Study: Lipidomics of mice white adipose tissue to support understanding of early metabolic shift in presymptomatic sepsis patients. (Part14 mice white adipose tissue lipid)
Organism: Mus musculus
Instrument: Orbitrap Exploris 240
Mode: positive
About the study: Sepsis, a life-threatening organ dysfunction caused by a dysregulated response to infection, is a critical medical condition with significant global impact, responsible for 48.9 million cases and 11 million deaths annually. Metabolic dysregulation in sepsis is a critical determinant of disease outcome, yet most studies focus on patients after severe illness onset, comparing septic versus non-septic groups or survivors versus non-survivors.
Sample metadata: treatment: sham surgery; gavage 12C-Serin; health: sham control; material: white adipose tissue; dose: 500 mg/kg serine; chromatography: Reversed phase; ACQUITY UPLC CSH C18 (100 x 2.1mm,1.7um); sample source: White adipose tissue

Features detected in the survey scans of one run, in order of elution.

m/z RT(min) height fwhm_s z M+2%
359.028 14.20 8.7e5 3 - -
1321.377 14.20 8.1e5 4 - -
355.070 14.20 7.2e5 3 - -
656.594 14.20 5.9e5 4 - -
324.096 14.20 5.3e5 3 - -
268.978 14.20 5.0e5 3 - -
482.405 14.20 4.6e5 96 - -
323.596 14.20 4.5e5 3 - -
323.847 14.20 4.5e5 3 - -
707.642 14.20 4.4e5 3 - -
285.010 14.20 4.3e5 3 - -
227.449 14.20 4.2e5 4 - -
537.535 14.20 3.8e5 35 - -
611.629 14.20 3.7e5 6 - -
1446.378 14.20 3.5e5 10 - -
324.346 14.20 3.4e5 3 - -
540.447 14.20 3.4e5 9 - -
520.332 14.20 2.8e5 10 - -
225.043 14.20 2.6e5 4 - -
634.614 14.21 1.0e6 5 1 -
299.062 14.21 8.3e5 5 - -
837.682 14.21 6.2e5 4 1 -
1084.675 14.21 5.0e5 3 - -
1148.321 14.21 4.3e5 9 - -
702.215 14.21 4.0e5 18 - -
616.605 14.21 3.4e5 5 - -
554.176 14.21 2.3e5 28 - -
473.377 14.21 2.2e5 14 - -
753.542 14.23 1.0e6 3 1 -
788.676 14.23 8.3e5 6 1 -
774.661 14.23 5.9e5 3 - -
792.671 14.23 4.6e5 6 - -
1357.316 14.23 4.5e5 5 1 -
624.236 14.23 4.0e5 45 - -
1285.362 14.23 3.5e5 6 - -
711.517 14.23 3.4e5 4 - -
760.645 14.24 5.2e5 3 - -
926.743 14.25 5.4e5 10 1 -
797.627 14.25 3.4e5 5 - -
1074.303 14.25 2.0e5 7 - -
1229.301 14.25 1.9e5 5 - -
656.619 14.26 2.0e6 3 1 -
642.603 14.26 1.4e6 3 1 -
597.546 14.26 1.2e6 4 1 -
313.274 14.26 1.1e6 3 - -
687.514 14.26 1.1e6 4 1 -
341.305 14.26 1.0e6 3 - -
681.497 14.26 7.4e5 3 - -
670.634 14.26 6.4e5 4 - -
1232.040 14.26 6.4e5 3 1 -
1211.110 14.26 5.8e5 3 1 -
749.485 14.26 4.5e5 4 1 -
884.734 14.26 4.4e5 3 1 -
677.486 14.26 3.5e5 3 1 -
371.241 14.26 3.2e5 18 - -
704.508 14.26 3.0e5 5 - -
755.501 14.26 2.9e5 3 - -
1308.296 14.26 2.9e5 7 1 -
696.463 14.26 2.7e5 3 - -
889.689 14.26 2.5e5 3 - -
705.504 14.26 2.4e5 3 - -
759.226 14.26 2.4e5 18 - -
1371.268 14.26 2.4e5 10 - -
1413.377 14.26 2.2e5 3 - -
922.769 14.26 2.0e5 7 - -
817.472 14.26 2.0e5 3 - -
710.394 14.26 1.9e5 7 - -
625.237 14.26 1.8e5 10 - -
810.602 14.26 1.7e5 11 - -
1268.342 14.26 1.7e5 12 - -
1278.407 14.26 1.6e5 3 - -
1322.317 14.27 1.4e6 5 - -
1326.321 14.27 1.0e6 4 - -
1342.333 14.27 2.4e5 6 - -
1273.255 14.27 2.4e5 7 - -
910.750 14.27 1.9e5 5 - -
684.614 14.27 1.6e5 10 - -
1242.081 14.28 6.0e5 3 1 -
750.409 14.28 3.0e5 3 - -
1084.305 14.28 2.9e5 4 1 94
1098.320 14.28 2.9e5 3 1 -
950.802 14.28 2.7e5 9 1 -
1311.297 14.28 2.5e5 5 1 -
566.570 14.28 2.3e5 16 - -
1445.377 14.28 2.2e5 3 - -
696.650 14.28 2.1e5 5 - -
642.566 14.28 1.8e5 5 - -
350.254 14.28 1.8e5 8 - -
913.767 14.28 1.7e5 6 - -
1112.339 14.29 1.0e6 4 1 -
716.640 14.29 9.5e5 4 1 -
1155.381 14.29 8.5e5 3 - -
778.589 14.29 7.3e5 7 1 -
1144.275 14.29 4.1e5 7 - -
1141.367 14.29 3.3e5 3 - -
1158.289 14.29 3.2e5 10 - -
1160.286 14.29 3.1e5 10 - -
682.635 14.29 2.9e5 4 - -
1285.279 14.29 2.3e5 8 1 -
996.310 14.29 2.2e5 4 - -
686.203 14.29 2.2e5 7 - -
669.586 14.29 1.9e5 7 - -
704.212 14.29 1.6e5 9 - -
645.543 14.30 1.9e6 4 1 -
666.604 14.30 1.9e6 4 1 16
1156.386 14.30 1.6e6 4 1 78
721.595 14.30 1.3e6 4 1 -
1142.383 14.30 1.2e6 4 1 102
661.517 14.30 7.2e5 4 - -
1116.514 14.30 4.5e5 3 - -
1039.268 14.30 3.5e5 3 - -
1123.240 14.30 2.7e5 7 - -
694.634 14.30 2.1e5 3 - -
673.536 14.30 1.9e5 6 - -
1072.306 14.30 1.7e5 10 - -
671.559 14.31 1.3e6 4 1 -
616.463 14.31 2.6e5 33 - -
876.727 14.31 2.5e5 7 1 -
1188.361 14.32 1.4e6 4 1 49
1186.357 14.32 1.1e6 4 1 -
951.287 14.32 3.0e5 3 - -
950.285 14.32 3.0e5 3 - -
770.628 14.32 2.8e5 3 - -
496.421 14.32 2.6e5 95 - -
688.536 14.32 2.5e5 3 - -
396.332 14.32 1.8e5 94 - -
628.500 14.32 1.7e5 5 - -
672.411 14.32 1.7e5 18 - -
1192.260 14.32 1.6e5 14 - -
565.354 14.32 1.5e5 9 - -
1280.302 14.33 5.1e5 3 1 -
668.582 14.33 4.3e5 8 - -
1010.324 14.33 3.7e5 3 1 95
1339.380 14.33 2.3e5 3 - -
1159.291 14.33 2.3e5 10 - -
758.222 14.33 2.2e5 20 - -
1146.264 14.33 2.0e5 11 - -
1368.269 14.33 1.9e5 9 - -
774.358 14.35 5.3e5 3 1 -
784.666 14.35 2.0e5 9 - -
580.603 14.36 1.7e5 3 - -
750.661 14.37 1.1e6 4 1 14
699.554 14.37 1.1e6 5 1 -
630.619 14.37 1.0e6 3 1 -
773.275 14.37 6.5e5 3 1 32
715.527 14.37 6.4e5 5 1 -
736.644 14.37 5.4e5 4 1 -
722.628 14.37 4.3e5 6 1 -
721.719 14.38 1.4e6 4 1 13
772.274 14.38 7.1e5 4 - -
907.701 14.38 4.3e5 9 1 -
686.586 14.38 3.5e5 3 1 -
923.674 14.38 2.8e5 6 1 -
707.703 14.38 2.7e5 3 - -
944.791 14.38 1.6e5 5 1 -
893.245 14.39 8.3e5 4 1 51
720.614 14.40 1.8e6 5 1 -
622.614 14.40 1.3e6 4 1 -
892.244 14.40 8.7e5 4 - -
644.596 14.40 8.2e5 4 1 -
776.677 14.40 7.8e5 4 1 -
725.570 14.40 7.6e5 5 1 -
741.544 14.40 5.9e5 5 1 -
695.702 14.40 5.2e5 4 1 -
604.603 14.40 4.5e5 4 1 -
762.661 14.40 4.1e5 5 1 -
692.620 14.40 4.0e5 4 1 -
748.646 14.40 3.6e5 3 1 -
632.633 14.40 3.5e5 4 - -
1232.275 14.40 2.5e5 4 1 -
697.574 14.40 2.4e5 3 - -
958.806 14.40 2.3e5 6 1 -
1179.210 14.40 1.8e5 3 - -
705.723 14.41 2.6e5 5 - -
902.744 14.42 8.2e5 7 1 -
666.604 14.42 5.7e5 4 1 -
671.560 14.42 4.0e5 3 - -
1472.340 14.42 3.2e5 14 - -
606.618 14.42 3.1e5 4 - -
1480.241 14.42 3.1e5 22 - -
1307.402 14.42 1.9e5 5 1 101
239.103 14.42 1.7e5 20 - -
1383.290 14.43 1.9e6 16 1 92
1206.293 14.43 1.7e6 5 1 -
1264.355 14.43 1.2e6 4 1 41
906.260 14.43 1.2e6 4 - -
907.260 14.43 1.2e6 4 1 65
1262.355 14.43 8.4e5 4 1 -
288.922 14.43 6.6e5 92 - -
1477.243 14.43 4.3e5 23 1 -
438.379 14.43 3.5e5 96 - -
1113.342 14.43 3.0e5 3 - -
368.425 14.43 2.9e5 35 - -
470.369 14.43 2.2e5 34 - -
610.184 14.43 2.1e5 6 - -
699.256 14.43 2.1e5 22 1 -
892.541 14.43 2.1e5 22 - -
394.353 14.43 1.9e5 10 - -
1248.327 14.43 1.8e5 7 1 90
679.708 14.43 1.8e5 3 - -
